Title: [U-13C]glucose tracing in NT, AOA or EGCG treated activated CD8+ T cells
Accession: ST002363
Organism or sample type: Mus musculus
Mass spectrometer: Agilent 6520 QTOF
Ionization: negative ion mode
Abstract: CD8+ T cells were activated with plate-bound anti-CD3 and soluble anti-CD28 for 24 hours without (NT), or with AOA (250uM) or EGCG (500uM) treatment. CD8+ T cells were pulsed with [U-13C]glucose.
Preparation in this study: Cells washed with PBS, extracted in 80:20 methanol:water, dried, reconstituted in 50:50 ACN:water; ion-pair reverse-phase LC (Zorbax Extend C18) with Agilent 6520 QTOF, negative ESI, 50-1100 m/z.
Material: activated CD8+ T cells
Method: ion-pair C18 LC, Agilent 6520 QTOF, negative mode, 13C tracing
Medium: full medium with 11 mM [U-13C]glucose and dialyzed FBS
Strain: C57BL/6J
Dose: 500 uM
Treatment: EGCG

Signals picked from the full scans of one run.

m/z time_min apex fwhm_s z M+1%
1110.139 6.24 1.2e3 3 - -
1269.424 6.24 1.2e3 2 - -
997.325 6.25 3.9e3 2 2 97
1438.744 6.25 2.3e3 3 1 49
1506.729 6.25 1.8e3 3 1 39
1246.110 6.25 1.2e3 3 - -
1314.096 6.25 1.2e3 3 - -
1359.426 6.25 1.1e3 2 - -
793.367 6.25 3.6e3 4 - -
929.336 6.25 3.5e3 2 2 127
895.347 6.25 3.5e3 2 2 55
963.334 6.25 3.2e3 2 1 23
250.964 6.25 1.9e3 2 - -
1337.260 6.25 1.9e3 2 2 99
1405.255 6.25 1.8e3 3 - -
1371.262 6.25 1.7e3 3 - -
1439.241 6.25 1.3e3 2 1 38
1178.127 6.25 1.3e3 3 - -
759.868 6.25 1.1e3 1 - -
930.836 6.25 1.5e3 2 - -
1172.310 6.26 2.5e3 2 1 34
1201.794 6.26 2.5e3 3 - -
1206.297 6.26 2.5e3 2 1 44
318.951 6.26 2.4e3 3 - -
1274.294 6.26 2.3e3 1 1 39
1240.296 6.26 2.2e3 2 - -
726.877 6.26 2.2e3 3 - -
1308.280 6.26 2.1e3 2 1 34
1342.278 6.26 2.1e3 2 1 39
1376.268 6.26 1.8e3 2 1 49
1444.255 6.26 1.7e3 2 - -
1138.811 6.26 1.7e3 2 - -
1478.249 6.26 1.5e3 1 1 49
1512.248 6.26 1.4e3 2 1 48
1546.241 6.26 1.3e3 2 - -
1308.781 6.26 1.2e3 2 1 38
1410.767 6.26 1.1e3 2 - -
1002.334 6.26 4.3e3 2 1 31
1036.330 6.26 3.7e3 2 1 27
1070.323 6.26 3.6e3 2 1 36
